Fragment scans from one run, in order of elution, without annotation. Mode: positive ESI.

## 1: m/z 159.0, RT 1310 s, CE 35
# MZ|abundance
117.0|100
107.0|48
96.9|40
137.6|10
114.9|9
146.4|8
90.9|7
118.0|6
147.4|5
128.9|5

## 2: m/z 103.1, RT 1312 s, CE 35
# MZ|abundance
81.8|100
59.9|84
90.7|71
82.5|5

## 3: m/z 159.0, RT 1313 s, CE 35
# MZ|abundance
117.0|100
107.0|54
96.9|45
146.5|11
137.6|11
115.0|8
117.9|6
91.0|6
128.9|4

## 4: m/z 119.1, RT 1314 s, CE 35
# MZ|abundance
98.3|100
109.9|92
69.0|66
107.6|50
91.0|45
118.8|28
60.0|16
116.2|8
101.0|7
110.7|6
99.1|5
106.9|5

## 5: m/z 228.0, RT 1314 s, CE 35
# MZ|abundance
187.0|100
209.2|18
210.2|10
211.2|9
228.2|5
200.1|4

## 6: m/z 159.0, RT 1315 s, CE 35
# MZ|abundance
117.0|100
107.0|54
96.9|45
146.5|11
137.6|11
115.0|8
117.9|6
91.0|6
116.2|6

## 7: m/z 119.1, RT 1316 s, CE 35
# MZ|abundance
110.0|100
107.3|96
98.5|88
69.1|61
118.9|45
60.0|24
90.9|24
97.8|20
116.3|13
108.0|11
100.9|9
99.3|7
73.1|7
88.1|5
84.1|5

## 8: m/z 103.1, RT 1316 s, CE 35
# MZ|abundance
81.8|100
59.9|69
90.7|69

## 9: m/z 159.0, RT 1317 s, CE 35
# MZ|abundance
117.0|100
107.0|49
96.9|31
91.0|10
137.7|8
115.0|7
146.4|7
118.0|5
116.2|5
141.1|4

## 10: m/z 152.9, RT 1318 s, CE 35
# MZ|abundance
135.1|100
112.0|75
111.1|53
109.1|29
125.0|27
94.9|27
93.1|19
107.0|19
132.1|17
126.1|12
97.0|10
110.3|10
81.1|9
124.4|8
82.9|8
140.9|7
129.9|7
141.7|6
144.3|5
133.1|4
127.0|4

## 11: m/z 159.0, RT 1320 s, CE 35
# MZ|abundance
96.9|100
91.0|25
115.0|20
117.9|16
129.0|12
117.0|9
113.0|7
146.9|6
138.2|6
107.0|6
131.1|5

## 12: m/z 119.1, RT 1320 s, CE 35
# MZ|abundance
98.3|100
69.0|79
110.0|59
107.3|57
59.9|27
91.1|18
116.1|17
101.0|14
118.9|11
99.1|8
100.2|6
56.9|4
105.0|4

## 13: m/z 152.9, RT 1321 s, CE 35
# MZ|abundance
112.0|100
135.1|94
111.1|77
109.0|45
125.0|38
94.9|35
107.0|31
126.0|30
132.4|19
93.1|16
140.8|12
134.2|12
97.1|10
124.0|9
141.5|9
81.0|7
83.2|7
110.0|7
144.2|7
153.0|6
129.6|5
91.1|5
143.5|5
131.1|4

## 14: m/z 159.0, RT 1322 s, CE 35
# MZ|abundance
117.0|100
107.0|50
96.9|29
90.9|11
146.4|6
114.9|6
137.7|6
118.0|5

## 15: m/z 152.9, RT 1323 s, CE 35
# MZ|abundance
112.1|100
135.1|97
111.2|44
95.1|38
109.1|35
125.1|34
93.1|20
97.1|18
107.0|17
125.9|14
141.1|14
132.4|12
142.1|9
144.1|7
83.2|7
134.2|6
130.0|5
143.4|5
108.5|5
110.1|5
57.1|5
136.1|4
140.0|4

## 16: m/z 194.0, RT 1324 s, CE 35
# MZ|abundance
152.9|100
135.0|32
176.1|9
58.0|6
162.2|5
166.2|5

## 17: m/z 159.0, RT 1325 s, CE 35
# MZ|abundance
117.0|100
107.0|54
96.9|32
91.0|10
115.0|6
146.4|6
137.4|6
141.0|5
118.0|5
116.1|5

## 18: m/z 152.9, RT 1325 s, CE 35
# MZ|abundance
135.1|100
112.0|86
111.1|49
95.0|36
125.1|36
109.1|34
107.1|22
93.1|19
126.0|16
96.9|10
141.2|10
136.1|8
144.2|7
81.1|7
132.3|7
90.9|7
129.9|6
96.1|5
143.5|4
133.1|4

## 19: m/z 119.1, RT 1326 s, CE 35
# MZ|abundance
69.0|100
110.0|75
98.5|74
107.3|49
91.0|35
97.9|21
119.0|18
60.0|17
101.0|13
76.9|11
105.1|10
108.1|10
87.0|6
102.0|6
96.0|5
106.1|4
99.2|4

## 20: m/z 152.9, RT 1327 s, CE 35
# MZ|abundance
111.0|100
135.0|92
112.0|74
134.0|46
110.1|34
109.2|33
125.1|23
95.0|23
107.1|21
132.9|21
142.2|20
144.4|20
90.1|16
136.1|16
126.1|16
93.1|15
141.0|15
124.0|15
131.1|14
140.0|11
97.0|9
89.0|8
108.0|8
153.3|8
123.0|7
81.0|7
132.0|7
96.1|7

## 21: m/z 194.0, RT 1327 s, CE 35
# MZ|abundance
152.9|100
135.0|22
176.2|5

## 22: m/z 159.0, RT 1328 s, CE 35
# MZ|abundance
96.9|100
90.9|43
115.0|18
118.0|18
117.0|14
128.9|11
112.9|10
107.0|7
131.0|6
137.9|6
141.0|5
114.1|4

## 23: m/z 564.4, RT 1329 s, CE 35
# MZ|abundance
547.2|100

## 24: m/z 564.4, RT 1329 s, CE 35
# MZ|abundance
547.2|100
548.3|22

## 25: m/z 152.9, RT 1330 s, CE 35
# MZ|abundance
134.9|100
112.1|86
111.0|66
95.1|32
109.0|30
125.1|22
107.0|16
125.9|14
141.6|13
96.9|12
93.2|11
140.9|10
132.3|9
143.7|7
124.3|6
136.1|5
123.3|5
152.8|5
83.0|5
130.0|4

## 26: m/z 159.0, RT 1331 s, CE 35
# MZ|abundance
96.9|100
91.0|25
115.0|18
117.9|15
117.0|10
128.9|10
112.9|7
106.9|7
130.9|5
138.3|5
146.9|4
114.2|4

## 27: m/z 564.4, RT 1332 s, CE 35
# MZ|abundance
547.2|100
548.2|22

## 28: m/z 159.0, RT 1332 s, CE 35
# MZ|abundance
97.0|100
91.0|20
115.0|16
118.0|16
117.0|12
129.0|10
113.0|8
107.0|7
146.9|5
114.2|5
138.2|5
131.0|4

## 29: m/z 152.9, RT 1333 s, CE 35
# MZ|abundance
135.1|100
112.0|96
111.1|51
95.0|42
125.1|42
109.1|41
93.1|26
107.0|25
126.1|19
141.3|17
132.5|16
134.0|12
97.1|12
153.1|10
110.4|8
108.4|7
144.2|7
81.0|7
143.5|7
136.1|6
122.9|5
83.0|4

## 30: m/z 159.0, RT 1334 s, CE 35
# MZ|abundance
117.0|100
107.0|53
96.9|35
137.7|8
91.0|8
146.5|7
115.0|7
116.2|6
118.0|6
129.0|4

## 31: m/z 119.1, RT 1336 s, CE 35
# MZ|abundance
98.3|100
107.3|68
69.0|59
110.0|55
91.0|25
118.9|17
60.0|14
116.5|11
99.0|11
106.2|6
88.0|6
101.1|5
83.0|5
108.2|4
104.5|4

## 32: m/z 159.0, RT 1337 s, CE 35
# MZ|abundance
116.9|100
107.0|52
97.0|37
91.0|9
115.0|7
137.4|6
116.0|5
146.4|5
117.9|5
138.4|4
147.2|4

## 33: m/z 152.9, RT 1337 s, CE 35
# MZ|abundance
135.1|100
112.0|98
111.0|59
95.1|38
109.1|34
93.1|29
125.0|28
132.2|23
126.0|19
107.1|16
97.1|15
81.1|10
136.1|8
141.1|7
123.9|6
83.0|6
134.1|6
91.0|6
130.0|6
153.3|6
143.6|6
122.9|5
127.0|4

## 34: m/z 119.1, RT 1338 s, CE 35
# MZ|abundance
98.4|100
107.3|63
110.0|63
69.0|62
91.1|42
118.9|41
59.9|22
99.2|12
101.1|10
116.5|9
108.0|9
84.0|6
83.2|4

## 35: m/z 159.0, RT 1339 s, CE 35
# MZ|abundance
116.9|100
107.0|52
97.0|36
137.6|9
91.0|8
115.0|7
118.0|6
146.3|6
147.1|4

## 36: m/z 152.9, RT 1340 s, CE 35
# MZ|abundance
135.1|100
112.0|82
111.1|57
109.1|42
95.0|39
125.0|31
125.9|25
93.1|24
107.0|24
132.3|23
141.1|19
110.2|15
97.1|14
143.5|9
124.3|9
83.1|8
134.2|6
91.1|5
81.0|5
123.1|4
57.0|4

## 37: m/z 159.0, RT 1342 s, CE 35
# MZ|abundance
117.0|100
107.0|56
96.9|38
137.6|8
146.5|7
90.9|7
115.0|6
117.9|5
147.5|4

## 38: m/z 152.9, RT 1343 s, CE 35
# MZ|abundance
135.1|100
112.0|78
111.3|64
108.9|39
125.0|38
107.0|30
95.0|23
93.1|20
125.9|19
97.1|14
134.1|12
110.2|10
140.9|10
132.3|10
91.0|8
81.0|6
130.0|5
153.1|5
127.1|5
90.1|4
141.5|4

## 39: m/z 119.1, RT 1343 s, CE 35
# MZ|abundance
69.1|100
110.0|87
98.4|85
107.2|68
91.0|34
118.9|23
60.0|17
99.0|13
101.1|11
108.3|10
97.2|8
87.1|8
113.9|7
111.1|6
86.3|5
88.2|5

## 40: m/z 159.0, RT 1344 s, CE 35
# MZ|abundance
116.9|100
107.0|48
96.9|33
137.6|9
115.1|7
90.9|6
146.4|6
117.9|4

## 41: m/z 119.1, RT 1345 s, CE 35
# MZ|abundance
98.4|100
110.0|88
69.1|74
107.2|51
91.1|38
119.0|34
60.0|27
108.0|11
74.4|8
101.1|8
116.1|7
99.0|6
86.9|6
87.8|6
105.0|5
85.1|5
73.1|5

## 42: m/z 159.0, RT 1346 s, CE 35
# MZ|abundance
116.9|100
106.9|49
97.0|44
137.5|9
115.0|8
146.4|7
117.9|6
91.0|6

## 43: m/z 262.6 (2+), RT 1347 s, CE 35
# MZ|abundance
393.4|100
238.7|77
254.1|21
104.1|17
226.6|16
237.2|14
288.3|13
245.2|12
244.2|11
435.2|11
271.1|9
248.3|8
239.9|8
221.1|7
247.3|6
227.3|6
220.5|5
403.4|5
394.4|5
262.4|4
222.1|4

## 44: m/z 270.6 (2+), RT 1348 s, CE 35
# MZ|abundance
238.8|100
262.2|23
253.1|19
224.7|15
216.0|12
229.1|10
451.3|8
252.3|8
255.3|7
247.7|6
241.2|5
227.1|5
206.1|5
242.2|5
230.1|4
254.0|4

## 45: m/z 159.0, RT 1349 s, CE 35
# MZ|abundance
117.0|100
106.9|49
96.9|36
91.0|8
114.9|7
137.4|6
146.4|5
118.0|4
116.0|4

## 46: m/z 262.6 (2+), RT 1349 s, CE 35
# MZ|abundance
247.2|100
245.3|84
262.3|72
234.3|52
244.3|52
221.1|51
248.3|46
233.3|41
246.4|38
239.0|34
217.2|27
220.1|26
235.3|21
203.2|21
222.1|21
193.3|20
393.4|19
191.0|18
205.5|18
219.2|12
232.3|11
216.2|9
206.3|9
240.1|8
171.1|7
192.1|7
260.4|7
161.2|7

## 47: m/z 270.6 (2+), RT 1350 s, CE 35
# MZ|abundance
253.1|100
255.2|85
252.4|66
241.2|58
228.3|56
227.2|43
242.2|34
213.2|24
225.1|22
214.1|22
254.2|21
196.3|21
189.1|19
229.2|18
230.2|17
256.1|17
239.1|15
212.2|11
261.6|10
104.0|10
211.2|10
226.2|10
215.3|9
177.1|9
200.2|8
247.1|8
187.2|8
183.2|7

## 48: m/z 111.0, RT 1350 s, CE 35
# MZ|abundance
90.3|100
99.5|44
98.8|37
89.5|12

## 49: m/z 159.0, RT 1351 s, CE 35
# MZ|abundance
116.9|100
107.0|51
97.0|26
90.9|7
137.4|6
118.1|6
115.0|5
146.4|5
138.4|4
141.1|4

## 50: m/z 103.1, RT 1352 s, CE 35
# MZ|abundance
81.8|100
60.0|80
90.8|69

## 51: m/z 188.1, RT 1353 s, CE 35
# MZ|abundance
170.1|100
145.9|24
114.9|7
143.1|6
125.0|6
97.0|4

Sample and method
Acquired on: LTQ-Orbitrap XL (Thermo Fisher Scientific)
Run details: blank injection
Title: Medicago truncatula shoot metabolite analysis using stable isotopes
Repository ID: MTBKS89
